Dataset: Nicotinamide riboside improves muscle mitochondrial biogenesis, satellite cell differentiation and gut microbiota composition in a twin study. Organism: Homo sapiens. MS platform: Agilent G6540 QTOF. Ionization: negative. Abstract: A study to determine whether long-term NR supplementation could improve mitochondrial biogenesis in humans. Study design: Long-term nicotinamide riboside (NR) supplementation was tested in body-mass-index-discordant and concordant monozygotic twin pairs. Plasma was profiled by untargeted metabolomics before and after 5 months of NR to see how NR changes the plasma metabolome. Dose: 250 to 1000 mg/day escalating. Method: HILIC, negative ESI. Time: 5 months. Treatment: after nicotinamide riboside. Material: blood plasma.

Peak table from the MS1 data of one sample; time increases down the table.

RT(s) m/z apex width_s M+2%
280 1098.803 1.0e3 7 -
281 1404.749 8.6e2 9 -
281 758.867 8.2e2 8 -
282 826.854 1.1e3 7 -
282 244.984 8.2e2 4 -
282 432.995 8.1e2 7 -
283 300.993 8.9e2 2 -
283 356.993 9.5e2 4 -
284 368.993 9.3e2 6 -
284 659.007 8.3e2 6 -
285 374.991 1.0e3 7 -
285 637.002 8.4e2 11 -
285 430.997 8.0e2 8 -
286 162.983 9.4e2 4 -
286 294.985 9.4e2 15 -
286 314.988 8.9e2 4 -
286 274.993 8.1e2 10 -
286 414.998 7.9e2 10 -
286 505.000 9.9e2 6 -
286 344.985 9.7e2 24 -
286 763.012 9.0e2 4 -
286 530.994 7.7e2 19 -
286 462.998 7.7e2 9 -
287 374.987 9.5e2 10 -
287 610.999 9.3e2 16 -
287 440.993 9.0e2 9 -
287 450.983 8.2e2 6 -
287 420.995 7.8e2 17 -
287 280.989 7.7e2 4 -
288 350.991 1.1e3 15 -
288 262.993 8.8e2 23 -
288 300.992 8.3e2 2 -
288 333.000 7.9e2 6 -
288 464.991 7.8e2 4 -
288 426.987 7.7e2 13 -
288 646.857 7.7e2 8 -
288 550.998 8.1e2 23 -
289 456.997 9.0e2 6 -
289 488.995 8.0e2 9 -
290 356.997 7.6e2 5 -
290 312.993 7.8e2 17 -
291 324.992 9.2e2 13 -
292 594.997 8.4e2 4 -
293 394.987 9.5e2 6 -
293 452.998 8.4e2 18 -
293 622.995 8.1e2 12 -
293 627.004 8.0e2 14 -
293 423.000 7.7e2 4 -
293 406.988 9.7e2 6 -
293 259.001 9.2e2 6 -
293 300.994 8.9e2 6 -
293 350.998 8.8e2 6 -
293 354.987 8.4e2 9 -
294 318.984 9.8e2 15 -
294 398.994 7.8e2 10 -
294 341.001 8.5e2 17 -
295 486.998 7.9e2 4 -
296 324.986 1.2e3 4 -
296 356.995 9.2e2 6 -
296 582.996 8.4e2 10 -
296 480.997 8.1e2 4 -
296 514.994 7.9e2 4 -
296 256.989 9.4e2 4 -
296 636.996 8.1e2 8 -
297 302.995 1.1e3 6 -
297 474.992 9.5e2 14 -
298 470.995 8.2e2 20 -
299 564.996 8.3e2 24 -
299 342.988 9.3e2 18 -
299 631.000 8.0e2 16 -
299 392.995 7.8e2 12 -
300 440.998 1.2e3 10 -
300 472.996 1.1e3 9 -
300 318.985 9.9e2 15 -
300 206.103 9.9e2 3 -
300 811.007 8.5e2 9 -
300 306.997 8.5e2 22 -
300 512.999 8.3e2 21 -
300 558.989 8.3e2 7 -
300 569.006 8.0e2 7 -
300 626.997 7.9e2 11 -
300 552.999 7.8e2 20 -
300 498.998 7.8e2 5 -
301 382.998 9.8e2 35 -
301 386.991 9.7e2 7 -
301 618.984 9.5e2 5 -
301 314.991 8.7e2 17 -
301 534.997 8.4e2 28 -
301 338.999 9.9e2 9 -
301 488.997 9.8e2 10 -
301 522.998 9.8e2 21 -
301 458.994 9.7e2 23 -
301 374.992 9.4e2 15 -
301 468.991 9.0e2 6 -
301 502.997 8.6e2 28 -
301 579.000 8.5e2 10 -
301 599.000 8.4e2 21 -
301 797.004 7.9e2 13 -
301 745.016 7.7e2 4 -
302 719.004 9.5e2 7 -
302 555.002 9.1e2 14 -
302 765.004 9.0e2 14 -
302 252.991 8.7e2 12 -
302 465.001 8.3e2 10 -
302 662.997 8.1e2 13 -
302 506.995 7.9e2 6 -
302 572.996 1.0e3 53 -
302 316.948 9.7e2 10 -
302 368.991 9.5e2 12 -
302 723.001 9.0e2 9 -
302 546.998 8.2e2 31 -
302 602.992 8.0e2 7 -
302 336.991 8.0e2 10 -
302 432.994 7.9e2 16 -
303 259.001 9.8e2 7 -
303 423.005 9.6e2 9 -
303 486.999 9.1e2 11 -
303 632.994 8.6e2 6 -
303 567.000 8.5e2 26 -
303 286.991 8.5e2 7 -
303 484.995 7.6e2 9 -
303 384.936 7.6e2 15 -
304 440.995 1.1e3 15 -
304 583.004 1.0e3 20 -
305 374.988 1.2e3 8 -
305 388.998 7.6e2 5 -
306 482.996 8.6e2 18 -
306 452.995 8.0e2 6 -
307 324.993 1.1e3 13 -
307 504.999 8.1e2 12 -
307 256.987 8.0e2 21 -
308 132.868 8.0e2 12 -
308 451.001 1.0e3 11 -
309 418.995 1.1e3 47 -
309 296.998 1.1e3 21 -
309 342.989 8.1e2 7 -
310 618.997 9.1e2 9 -
310 358.993 8.0e2 5 -
310 456.993 1.0e3 40 -
310 548.990 8.5e2 7 -
310 414.993 8.2e2 4 -
310 550.986 8.0e2 6 -
311 130.993 1.1e3 14 -
311 406.993 1.0e3 23 -
311 346.994 9.4e2 46 -
311 292.987 9.3e2 9 -
311 426.985 8.3e2 4 -
312 180.060 1.2e3 4 -
312 356.995 1.1e3 10 -
312 424.992 9.7e2 14 -
312 540.993 9.7e2 54 -
312 675.003 8.9e2 15 -
312 612.996 8.1e2 7 -
312 448.993 8.0e2 9 -
312 338.990 9.1e2 9 -
312 280.986 8.6e2 5 -
312 302.989 8.4e2 24 -
312 380.988 8.4e2 4 -
312 392.988 7.9e2 8 -
312 362.995 7.9e2 4 -
313 306.998 1.1e3 28 -
313 420.997 9.3e2 12 -
313 154.973 8.5e2 9 -
313 532.997 8.0e2 2 -
313 300.994 1.2e3 9 -
313 620.995 8.5e2 12 -
314 500.996 1.1e3 24 -
314 334.992 8.8e2 4 -
314 460.997 7.9e2 17 -
315 242.988 1.0e3 21 -
315 400.994 1.0e3 21 -
315 386.993 9.8e2 12 -
315 336.995 9.5e2 13 -
315 516.999 9.2e2 26 -
315 504.998 8.9e2 7 -
315 542.998 8.8e2 19 -
315 480.994 8.8e2 13 -
315 661.004 8.7e2 24 -
315 248.053 8.1e2 2 -
315 636.996 7.9e2 12 -
315 513.004 7.9e2 4 -
315 610.997 7.6e2 13 -
315 360.130 1.1e3 2 -
315 426.991 1.1e3 19 -
315 605.001 1.0e3 32 -
315 348.994 1.0e3 6 -
315 506.999 9.4e2 7 -
315 416.998 9.2e2 18 -
315 549.002 8.7e2 4 -
315 254.990 8.3e2 20 -
315 373.001 8.3e2 9 -
315 529.002 8.2e2 10 -
315 492.994 7.9e2 30 -
315 619.004 7.7e2 39 -
316 404.993 1.1e3 11 -
316 520.996 1.0e3 19 -
316 563.007 8.8e2 6 -
316 468.990 8.8e2 9 -
316 285.083 8.2e2 9 -
316 615.000 8.1e2 56 -
